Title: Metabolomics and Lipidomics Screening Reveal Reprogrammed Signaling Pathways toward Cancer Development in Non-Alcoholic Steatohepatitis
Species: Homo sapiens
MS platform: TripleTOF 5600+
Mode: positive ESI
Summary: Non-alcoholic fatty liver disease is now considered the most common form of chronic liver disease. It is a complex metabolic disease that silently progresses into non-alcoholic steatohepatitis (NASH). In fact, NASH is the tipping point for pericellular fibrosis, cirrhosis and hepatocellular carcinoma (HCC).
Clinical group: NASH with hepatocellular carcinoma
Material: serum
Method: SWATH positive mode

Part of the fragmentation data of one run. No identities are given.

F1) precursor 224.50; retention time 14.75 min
very strong (> 70 %): [209.117]
strong (30–70 %): [149.022; 205.157]
medium (10–30 %): [153.053; 220.184; 95.083; 139.038; 159.064; 210.123; 135.042; 129.066; 133.099; 165.057]
weak (≤ 10 %): [175.148; 203.131; 207.168; 121.028; 91.053; 161.095; 93.068; 205.119; 57.069; 81.070; 166.063; 79.051; 147.116; 199.168; 179.107; 217.103; 69.071; 123.113; 158.028; 177.054; 109.099; 117.072; 209.036]

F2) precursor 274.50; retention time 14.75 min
very strong (> 70 %): [209.116]
strong (30–70 %): [149.023]
medium (10–30 %): [251.126; 210.119; 153.054]
weak (≤ 10 %): [254.245; 135.042; 139.038; 150.025; 256.299; 121.027; 205.085; 252.129; 235.168; 224.236; 81.069; 57.070; 265.182; 208.085; 266.157; 255.246; 161.097; 241.178; 201.049; 270.281; 69.069; 239.130; 121.101; 239.169; 179.105; 257.304; 95.085; 269.136; 177.124; 263.155; 199.146]

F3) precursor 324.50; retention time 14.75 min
very strong (> 70 %): [279.232]
strong (30–70 %): [314.343; 307.100; 277.221; 312.330; 295.228]
medium (10–30 %): [293.210; 320.297; 283.191; 280.236; 269.220; 297.239; 121.102; 285.195; 209.118; 311.182; 171.108; 113.060; 135.118; 177.128; 315.343; 149.101; 189.161; 321.248; 251.136; 109.102; 309.206; 261.230; 307.188; 305.178; 81.069; 95.084; 313.230; 133.101; 213.164; 314.274]

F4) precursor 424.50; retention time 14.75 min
very strong (> 70 %): [416.316]
strong (30–70 %): [387.181; 417.321]
medium (10–30 %): [409.165; 323.274; 105.069; 414.299; 121.065; 341.285; 388.184; 267.122]
weak (≤ 10 %): [418.324; 76.039; 213.165; 324.279; 342.290; 129.056; 415.298; 410.170; 147.066; 215.180; 135.117; 339.268; 227.180; 404.215; 389.181; 161.132; 403.230; 229.198; 201.164; 149.132; 159.117; 187.150; 384.083; 255.207; 241.195]

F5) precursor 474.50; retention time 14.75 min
very strong (> 70 %): [454.265; 466.296; 414.299]
strong (30–70 %): [455.267; 416.310; 429.084; 341.016; 445.118; 467.276; 472.302; 281.247; 415.302; 469.260; 299.256]
medium (10–30 %): [446.116; 263.235; 453.274; 456.277; 342.020; 463.232; 147.065; 471.273; 417.325; 432.310; 431.090; 221.085; 459.170; 460.176; 453.359; 281.050; 464.262; 341.280; 297.126; 450.324; 439.262; 462.275]

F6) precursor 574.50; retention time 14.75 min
very strong (> 70 %): [180.101]
strong (30–70 %): [303.170; 305.187]
medium (10–30 %): [181.104; 306.190; 470.261; 304.174; 468.248]
weak (≤ 10 %): [446.172; 546.188; 528.175; 174.885; 560.216; 569.302; 561.319; 559.286; 557.301; 301.154; 571.311; 351.289; 558.417; 363.286; 555.317; 564.362; 454.268; 572.268; 545.203; 345.284; 529.188]

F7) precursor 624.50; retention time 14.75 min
very strong (> 70 %): [619.349; 343.144; 331.143; 602.156]
strong (30–70 %): [617.329; 341.129; 329.127; 615.315; 610.185; 620.351; 611.198; 613.295; 315.168; 355.072; 299.143]
medium (10–30 %): [612.178; 313.156; 617.257; 618.327; 332.146; 603.159; 344.148; 601.168; 484.124; 202.087; 325.153; 601.301; 616.320; 614.307; 602.321; 604.166; 621.352; 612.319; 600.304; 611.308; 221.086]

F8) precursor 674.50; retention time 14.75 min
very strong (> 70 %): [651.354]
strong (30–70 %): [658.307; 657.265; 659.315; 652.365]
medium (10–30 %): [653.259; 665.332; 663.270; 661.276; 653.364; 254.250; 651.243; 652.260; 661.330; 671.265; 672.343; 272.259; 672.233; 429.295; 657.331; 645.229; 654.279; 664.313; 429.099; 656.257; 666.341; 663.340; 628.189; 671.312; 662.400; 341.022]

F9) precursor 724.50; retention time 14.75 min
very strong (> 70 %): [703.328; 717.347]
strong (30–70 %): [701.189; 708.416; 719.359; 684.156; 705.346; 717.207; 702.218; 709.410; 702.368; 722.419; 713.370; 704.333; 718.214; 701.391]
medium (10–30 %): [710.432; 715.230; 720.350; 721.380; 706.349; 711.231; 493.364; 497.089; 718.368; 711.355; 425.135; 709.232; 321.315; 714.292; 714.390; 716.487; 704.100; 698.382; 720.446; 715.364]

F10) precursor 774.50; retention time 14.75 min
very strong (> 70 %): [759.233; 758.565; 120.079; 409.158]
strong (30–70 %): [767.309; 753.434; 416.211; 760.215; 760.032; 760.526; 769.316; 754.488; 759.558; 747.446; 759.410; 765.228; 184.072; 755.070; 752.811; 772.423; 425.146; 762.522; 761.303; 757.350; 382.190; 764.394; 756.377; 763.147; 389.222; 527.278]

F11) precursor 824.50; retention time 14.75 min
very strong (> 70 %): [425.136; 120.081]
strong (30–70 %): [136.075; 416.209; 815.422; 818.487; 426.142; 702.347]
medium (10–30 %): [817.428; 820.519; 86.097; 821.414; 129.101; 804.412; 248.125; 788.604; 810.519; 809.084; 398.194; 768.397; 556.274; 803.248; 270.152; 416.313; 806.410; 808.758; 802.446; 784.408]

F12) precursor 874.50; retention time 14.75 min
very strong (> 70 %): [416.214; 120.081]
strong (30–70 %): [868.655; 416.315; 136.076; 868.281; 86.097; 854.400; 702.341; 870.676; 761.346; 857.150; 434.328; 861.931; 860.548; 853.222; 248.124; 871.644; 855.040; 660.857; 869.490; 864.537; 855.460; 544.269; 858.533; 669.345]
medium (10–30 %): [417.210; 868.462]

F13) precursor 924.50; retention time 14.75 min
very strong (> 70 %): [416.215]
strong (30–70 %): [120.081; 702.338; 136.076; 248.123; 416.317; 398.204]
medium (10–30 %): [288.155; 147.076; 921.532; 684.325; 703.343; 899.437; 86.097; 919.864; 917.903; 556.279; 909.437; 417.220; 915.744; 129.102; 914.591; 916.337; 912.081; 899.980; 897.428; 920.454; 908.599; 907.541; 920.204; 900.455; 915.500; 902.004; 919.287]

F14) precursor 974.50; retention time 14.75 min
very strong (> 70 %): [416.218]
strong (30–70 %): [702.339; 120.082; 970.882; 136.078; 147.077]
medium (10–30 %): [944.498; 815.421; 248.126; 288.159; 954.604; 703.345; 416.317; 967.522; 398.203; 417.217; 556.279; 959.542; 574.286; 684.344; 972.374; 942.521; 966.539; 645.327; 970.544; 965.602; 967.121; 960.583; 270.146; 968.535; 971.183; 969.250; 951.877; 968.725]

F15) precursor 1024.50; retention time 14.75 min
very strong (> 70 %): [416.214]
strong (30–70 %): [702.339; 288.155; 248.124]
medium (10–30 %): [120.081; 136.076; 147.075; 417.218; 815.424; 398.204; 1020.584; 544.271; 270.144; 684.346; 574.290; 1020.804; 1003.671; 416.322; 703.347; 1009.527; 455.223; 645.316; 556.272; 816.433; 944.496; 1018.218; 1013.016]

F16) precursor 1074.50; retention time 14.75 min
very strong (> 70 %): [416.213]
strong (30–70 %): [702.334; 288.154; 248.123]
medium (10–30 %): [684.328; 120.079; 417.215; 1065.485; 574.277; 815.419; 147.075; 1053.176; 136.076; 703.348; 398.199; 816.408; 645.318; 556.279; 1062.966; 1065.111; 1063.191]

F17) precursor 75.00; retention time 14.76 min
very strong (> 70 %): [59.050]
medium (10–30 %): [61.032]
weak (≤ 10 %): [53.002; 55.055; 53.039; 69.044; 60.050; 56.053; 60.081; 72.082; 50.015; 65.037]

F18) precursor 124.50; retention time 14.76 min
very strong (> 70 %): [118.087; 58.065]
strong (30–70 %): [59.048]
medium (10–30 %): [121.029; 65.039; 73.064; 114.090; 58.025; 51.024; 121.072; 122.096; 59.072; 119.088; 67.054; 93.060; 91.052; 104.051]
weak (≤ 10 %): [72.079; 89.057; 77.036; 96.083; 109.015; 84.962; 107.062; 71.049; 100.072; 121.098; 120.078; 93.033; 108.080; 81.069; 79.056; 116.072; 110.058; 68.050; 103.955]

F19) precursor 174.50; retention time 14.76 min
very strong (> 70 %): [149.022]
strong (30–70 %): [158.153; 163.037; 93.064; 91.055; 161.099; 171.147]
medium (10–30 %): [135.045; 153.096; 152.144; 112.895; 145.066; 152.061; 133.066; 150.030; 153.148; 105.069; 170.095; 131.085; 117.063; 89.062; 102.089; 163.130; 107.083; 130.064; 83.047; 154.069; 79.052; 103.050; 144.083; 142.076; 77.037; 168.079; 164.069; 121.028; 95.086]

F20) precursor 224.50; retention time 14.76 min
very strong (> 70 %): [209.117]
strong (30–70 %): [149.024; 205.157]
medium (10–30 %): [161.101; 153.054; 135.043; 165.055; 217.106; 139.038; 220.181; 208.170; 159.064; 214.093]
weak (≤ 10 %): [211.170; 219.176; 67.054; 95.086; 133.101; 81.069; 163.081; 131.085; 69.068; 177.052; 141.001; 93.066; 163.039; 193.160; 145.101; 203.122; 213.159; 206.160; 147.117; 217.161; 222.114; 191.107; 132.109]

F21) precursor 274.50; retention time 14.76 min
very strong (> 70 %): [209.118]
strong (30–70 %): [149.024]
medium (10–30 %): [210.121; 251.128; 153.054]
weak (≤ 10 %): [254.248; 256.300; 135.042; 139.039; 150.028; 252.130; 241.180; 57.070; 211.124; 205.087; 121.027; 81.071; 95.087; 235.167; 265.183; 180.098; 255.256; 267.194; 201.049; 270.281; 69.070; 159.119; 227.200; 135.118; 133.101; 257.306; 145.104; 121.101; 253.141; 223.172; 119.085]

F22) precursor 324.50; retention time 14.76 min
very strong (> 70 %): [279.232; 314.340]
strong (30–70 %): [312.332; 277.220; 295.224; 320.299; 297.248; 91.055]
medium (10–30 %): [301.135; 113.059; 209.119; 315.352; 265.216; 95.088; 81.071; 278.219; 307.254; 303.229; 261.224; 149.134; 309.205; 107.085; 131.086; 227.112; 219.135; 319.133; 321.299; 133.100; 121.102; 249.187; 255.161; 109.102; 185.129; 293.209; 287.991; 314.138]

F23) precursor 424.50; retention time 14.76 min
very strong (> 70 %): [416.317]
strong (30–70 %): [417.321; 323.277; 409.163; 387.181]
medium (10–30 %): [341.286; 414.302; 105.070; 121.065; 324.278; 388.180; 76.039; 418.322]
weak (≤ 10 %): [342.288; 213.165; 410.170; 415.307; 267.124; 229.197; 215.179; 135.118; 161.133; 147.119; 339.269; 187.149; 147.066; 175.149; 129.055; 159.119; 149.132; 227.183; 121.101; 133.102; 241.195; 421.202; 384.082]

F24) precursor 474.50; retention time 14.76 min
very strong (> 70 %): [454.272; 466.294; 414.298; 416.316; 281.246]
strong (30–70 %): [445.121; 341.018; 456.268; 299.260; 429.089; 472.305; 415.300; 455.273; 263.236; 459.294; 470.274; 450.327]
medium (10–30 %): [471.288; 469.262; 457.277; 446.120; 462.161; 432.310; 421.277; 369.118; 459.189; 447.120; 422.033; 467.287; 453.356; 323.269; 464.272; 417.318; 463.298; 433.314; 453.272]

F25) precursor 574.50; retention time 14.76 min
very strong (> 70 %): [180.102]
strong (30–70 %): [303.172; 305.186]
medium (10–30 %): [181.106; 470.260; 446.170]
weak (≤ 10 %): [306.190; 528.178; 174.888; 468.251; 304.175; 571.306; 557.316; 351.288; 301.158; 558.396; 561.295; 454.271; 363.287; 572.271; 560.220; 546.190; 471.271; 565.369; 555.267; 570.409; 469.253; 564.361; 345.284; 567.318; 445.180; 569.305; 387.309; 559.296]

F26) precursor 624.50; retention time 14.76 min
very strong (> 70 %): [617.322; 331.140; 619.345; 343.140; 602.153]
strong (30–70 %): [341.124; 329.125; 610.182; 615.307; 618.326; 299.138; 315.168; 613.298; 612.176; 601.292; 620.348; 313.153; 611.179; 355.066]
medium (10–30 %): [603.158; 332.146; 344.143; 202.084; 601.167; 611.328; 616.319; 609.322; 484.125; 603.312; 325.155; 327.169; 604.167; 584.140; 614.301; 621.339; 602.312]

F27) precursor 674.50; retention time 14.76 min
very strong (> 70 %): [651.345]
strong (30–70 %): [658.298; 652.355; 659.294; 657.321; 654.353; 653.258]
medium (10–30 %): [665.339; 409.162; 429.300; 661.252; 655.220; 671.245; 429.083; 653.341; 655.364; 651.255; 666.331; 661.428; 254.247; 483.328; 660.253; 295.299; 664.294; 660.322; 272.257; 663.263; 652.248; 483.119; 669.230; 661.325; 668.427; 672.257; 425.139; 467.326; 445.184]

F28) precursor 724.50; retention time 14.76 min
very strong (> 70 %): [717.345; 701.175]
strong (30–70 %): [703.321; 708.406; 705.329; 703.201; 719.365; 704.326; 718.329; 717.207; 715.332; 715.215; 409.162; 716.209; 718.223; 685.142]
medium (10–30 %): [721.332; 719.220; 704.083; 702.189; 628.152; 722.431; 713.319; 721.420; 184.073; 707.366; 701.346; 720.363; 479.327; 702.077; 425.134; 710.395; 706.171; 702.328; 541.307; 701.279]

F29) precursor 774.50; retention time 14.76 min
very strong (> 70 %): [758.566; 409.162; 764.439; 120.080]
strong (30–70 %): [758.232; 752.430; 762.378; 184.073; 770.408; 759.231; 755.437; 760.222; 757.363; 416.207; 759.331; 757.434; 760.045; 769.159; 751.396; 771.394; 755.345; 767.375; 425.136; 768.448; 766.427; 410.168; 754.470; 762.036; 756.554; 136.076]

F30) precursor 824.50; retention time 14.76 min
very strong (> 70 %): [425.133]
strong (30–70 %): [120.080; 416.214; 702.341; 136.076; 815.412; 817.419; 816.396; 806.446; 821.275; 416.319; 248.124]
medium (10–30 %): [820.405; 426.137; 813.487; 703.346; 812.453; 454.269; 129.102; 788.418; 783.421; 822.524; 809.437; 814.990; 86.097; 805.189; 810.404]

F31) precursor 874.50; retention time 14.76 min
very strong (> 70 %): [416.213; 120.080; 136.075; 416.319]
strong (30–70 %): [702.343; 860.465; 867.647; 862.434; 872.341; 861.197; 417.216; 248.124; 739.376; 86.095; 398.202; 858.536; 147.077; 815.425; 858.135; 440.212; 870.918; 872.646; 129.104; 288.156; 871.950; 860.861; 855.397; 866.513]
medium (10–30 %): [857.526; 867.488; 159.092; 853.921]

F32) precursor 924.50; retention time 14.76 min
very strong (> 70 %): [416.212]
strong (30–70 %): [120.081; 702.337; 416.316; 136.076; 556.271; 288.155; 248.126; 703.342; 398.199]
medium (10–30 %): [919.991; 915.476; 417.215; 147.076; 897.451; 879.427; 912.825; 645.328; 912.583; 922.511; 917.056; 915.901; 684.339; 920.111; 270.144; 905.325; 921.495; 657.232; 908.325; 921.678; 913.277; 914.693]

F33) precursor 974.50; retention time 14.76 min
very strong (> 70 %): [416.211]
strong (30–70 %): [702.334; 120.078; 970.996; 136.073; 288.155]
medium (10–30 %): [398.202; 248.122; 574.286; 966.490; 970.838; 971.247; 968.510; 815.415; 968.684; 417.218; 703.342; 972.221; 147.076; 961.882; 270.143; 968.222; 972.951; 416.316; 972.614; 645.312; 816.413; 964.517; 971.505; 556.269; 966.160; 969.063; 544.271; 961.461; 954.776; 86.095]

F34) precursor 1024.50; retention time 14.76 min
very strong (> 70 %): [416.215]
strong (30–70 %): [702.342; 248.126; 120.080; 288.154]
medium (10–30 %): [136.077; 703.340; 417.220; 815.425; 416.317; 147.076; 1020.543; 398.205; 1008.517; 1022.612; 944.484; 556.277; 454.273; 544.270; 1007.466; 1013.895; 1018.345; 645.317; 1006.751; 1022.211]

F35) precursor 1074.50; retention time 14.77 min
very strong (> 70 %): [416.215]
strong (30–70 %): [702.334; 288.154; 248.125]
medium (10–30 %): [120.081; 398.199; 645.324; 417.217; 147.075; 416.314; 1065.486; 454.273; 136.076; 703.353; 684.344; 1064.621; 1071.109; 1067.509; 1061.583; 816.411; 1068.250; 556.271; 1051.648; 1066.779; 574.289]

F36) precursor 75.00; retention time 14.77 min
very strong (> 70 %): [59.050]
medium (10–30 %): [56.052; 53.039; 61.034; 53.004]
weak (≤ 10 %): [69.045; 60.082; 72.084; 65.035; 61.084; 58.037; 50.014; 55.052; 73.067; 72.045; 60.052; 51.023]

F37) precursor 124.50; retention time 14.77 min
very strong (> 70 %): [58.064; 118.085]
strong (30–70 %): [59.049; 73.065; 91.051; 65.039; 80.047; 93.060]
medium (10–30 %): [59.071; 81.068; 72.079; 107.076; 121.090; 121.029; 77.038; 70.063; 93.032; 79.053; 55.053; 58.027; 106.065; 92.046; 67.053; 105.070; 61.034; 109.011; 121.066; 122.097; 103.051; 119.092; 108.078; 84.958]
weak (≤ 10 %): [84.078; 115.055; 114.089; 60.046]

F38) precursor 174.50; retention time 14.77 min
very strong (> 70 %): [149.023]
strong (30–70 %): [158.151; 163.037]
medium (10–30 %): [162.108; 161.100; 135.116; 135.044; 150.026; 170.102; 137.080; 156.083; 121.029; 107.083; 151.030; 130.068; 109.097; 172.164; 165.056; 160.102; 81.068; 133.065; 77.039; 171.151]
weak (≤ 10 %): [155.077; 102.091; 69.069; 105.068; 84.957; 93.070; 65.038; 114.893; 91.053; 159.095; 153.134; 148.039; 115.056]

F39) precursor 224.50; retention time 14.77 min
very strong (> 70 %): [209.118; 149.024]
strong (30–70 %): [205.158]
medium (10–30 %): [177.053; 163.038; 135.045; 203.124; 165.057; 159.064; 220.180; 95.083; 161.099; 153.057; 145.094; 211.168; 193.159; 217.104; 214.092; 109.101; 195.138; 175.150; 206.162; 207.165; 150.026; 222.116]
weak (≤ 10 %): [158.028; 57.070; 141.002; 211.110; 81.069; 93.071; 139.039; 147.118; 219.173; 121.028; 115.056]

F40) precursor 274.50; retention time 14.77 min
very strong (> 70 %): [209.119; 149.024]
medium (10–30 %): [251.130; 210.122; 153.055]
weak (≤ 10 %): [254.250; 139.040; 256.300; 150.028; 135.045; 252.133; 121.030; 205.086; 57.070; 255.255; 241.182; 211.123; 235.172; 266.155; 154.059; 81.071; 267.156; 201.049; 249.184; 161.097; 219.170; 257.180; 247.233; 253.193; 254.143; 270.285; 133.101; 119.086; 141.072; 197.116; 123.118]
